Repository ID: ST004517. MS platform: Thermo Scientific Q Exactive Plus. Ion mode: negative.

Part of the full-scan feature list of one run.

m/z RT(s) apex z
247.155 403 2.5e5 1
277.156 403 2.1e5 1
357.215 403 1.1e5 1
444.188 403 1.3e5 -
241.109 404 6.1e5 1
265.120 404 8.3e4 1
254.104 405 9.6e4 1
203.129 405 1.3e5 1
547.297 405 1.2e5 1
386.182 405 1.1e5 1
330.204 405 8.3e4 1
561.277 406 3.4e5 1
407.135 406 2.6e5 1
555.318 406 1.0e5 1
358.199 407 5.8e5 1
165.056 407 3.1e5 -
426.178 407 9.6e4 1
206.082 408 1.6e5 1
215.093 408 1.5e5 1
217.108 408 8.2e5 1
585.326 408 1.1e5 1
299.114 408 9.0e4 1
253.072 409 7.1e5 1
163.040 409 2.0e5 1
377.124 410 1.0e5 1
300.193 411 1.1e5 1
385.057 411 1.6e5 1
297.098 412 1.8e5 1
252.034 413 2.2e5 1
202.109 413 1.9e5 1
578.267 413 8.9e4 1
384.141 414 2.2e5 1
367.151 414 2.1e5 1
305.067 414 9.2e4 1
259.145 414 1.5e5 1
372.203 415 3.8e5 1
184.098 415 1.0e5 -
651.345 416 8.2e4 1
116.929 416 4.7e5 -
230.104 416 9.1e4 -
247.119 417 1.3e5 1
487.209 417 1.1e5 -
167.035 417 9.0e4 -
544.245 417 9.4e5 1
201.113 417 2.0e5 1
529.250 417 1.8e5 1
607.241 417 1.1e5 1
340.188 417 8.8e4 -
358.199 418 8.6e5 1
112.986 418 8.1e5 -
196.098 418 1.1e5 1
303.099 419 9.9e4 1
262.112 419 8.3e4 -
241.072 420 8.3e4 -
591.323 420 3.3e5 1
608.313 420 1.9e5 1
121.066 421 7.3e5 -
353.101 421 6.6e5 1
605.303 421 4.8e5 1
622.292 421 1.2e5 1
84.009 421 1.1e5 -
314.115 421 8.5e4 1
386.182 421 1.1e6 1
250.033 421 4.0e5 1
384.030 421 2.8e5 1
396.030 421 2.6e5 1
309.978 421 2.4e5 -
264.981 421 2.0e5 1
298.129 421 1.3e5 1
505.208 421 1.3e5 1
117.034 421 9.2e4 -
305.984 421 9.1e4 1
233.043 422 8.3e5 1
287.186 422 1.4e5 1
250.072 422 1.0e5 1
246.075 422 1.0e5 -
225.077 422 2.0e5 1
461.185 422 8.8e4 1
530.229 423 2.1e5 1
377.124 423 2.7e5 1
261.134 425 3.0e5 1
299.114 425 1.8e5 1
619.281 425 8.3e4 -
116.929 425 5.8e5 -
255.087 425 3.4e5 1
264.088 425 3.2e5 1
225.113 425 3.1e5 1
375.145 425 2.0e5 1
355.984 425 1.8e5 1
310.986 425 1.7e5 1
476.041 425 1.2e5 1
327.989 425 1.0e5 -
431.043 425 1.0e5 1
183.066 425 8.4e4 -
597.146 426 6.6e5 1
146.966 426 5.0e5 -
187.038 426 9.5e4 -
112.986 427 8.5e5 -
197.093 427 8.5e4 -
695.371 427 8.3e4 1
224.093 427 1.1e5 -
283.155 428 4.0e5 1
346.151 428 1.7e5 1
227.129 428 2.5e5 1
206.082 429 1.1e6 1
174.056 430 3.6e5 1
203.129 430 2.5e5 1
229.108 430 1.2e5 1
426.178 431 8.9e4 1
233.093 431 8.4e4 1
243.160 432 1.5e5 1
573.277 432 1.3e5 -
244.065 432 4.3e5 1
305.103 432 1.4e5 1
340.188 432 1.2e5 1
635.350 433 5.0e5 1
116.929 433 4.6e5 -
542.298 433 3.4e5 1
372.203 433 1.2e5 1
461.215 434 2.6e5 1
287.187 434 2.0e5 1
652.340 434 1.7e5 1
431.222 434 1.4e5 1
285.171 434 1.1e5 1
253.072 434 4.3e5 1
649.329 434 4.2e5 1
256.119 434 1.4e5 1
164.036 434 1.0e5 -
666.320 434 8.3e4 1
468.247 436 4.0e5 1
218.086 436 3.8e5 1
275.093 436 2.1e5 1
392.183 437 1.3e5 1
193.051 437 9.1e5 1
541.303 437 1.8e5 1
273.135 437 1.4e5 1
198.114 438 3.8e5 1
245.094 439 1.5e5 1
427.234 439 1.5e5 1
598.358 439 1.2e5 1
255.124 439 9.6e4 1
333.098 439 1.5e5 1
243.124 439 8.5e4 -
305.151 440 3.1e5 1
171.067 440 1.8e5 1
246.075 440 2.0e5 2
251.104 440 9.1e4 1
361.224 441 2.7e5 1
389.125 441 1.1e5 1
248.093 442 3.3e5 1
298.087 442 1.4e5 1
615.282 442 1.4e5 1
186.114 444 8.7e5 1
385.093 445 1.1e5 1
679.376 445 8.0e5 1
696.366 445 1.9e5 1
273.044 445 1.3e5 1
236.093 445 9.7e4 1
617.303 446 1.3e5 1
116.929 446 4.6e5 -
112.986 447 7.9e5 -
693.355 447 4.5e5 1
224.093 447 9.9e4 1
287.150 448 1.4e5 1
262.070 448 9.8e4 2
272.054 449 1.8e5 1
289.045 449 1.1e5 1
116.929 449 4.5e5 -
217.145 451 5.0e5 1
271.156 452 1.1e5 1
482.194 452 8.2e4 1
317.140 453 2.3e5 1
245.093 453 1.4e5 1
647.350 453 1.1e6 1
317.115 453 1.5e5 1
305.151 454 5.5e5 1
201.114 454 4.6e5 1
267.051 454 2.2e5 1
209.082 455 2.8e5 1
392.183 455 2.4e5 1
193.051 456 5.1e5 1
597.147 456 2.1e5 1
286.166 456 1.4e5 1
361.130 456 1.2e5 1
723.402 457 1.0e6 1
241.109 457 2.7e5 1
740.393 457 1.8e5 1
211.061 457 8.2e4 -
478.198 457 3.6e5 1
259.119 457 1.2e5 -
255.124 457 8.4e4 1
661.329 458 1.1e5 1
737.382 458 4.1e5 1
209.046 459 3.0e5 1
309.135 459 1.2e5 1
240.075 460 2.0e5 2
447.206 460 1.9e5 1
500.219 460 1.5e5 1
546.189 461 3.5e5 1
327.102 461 1.5e5 1
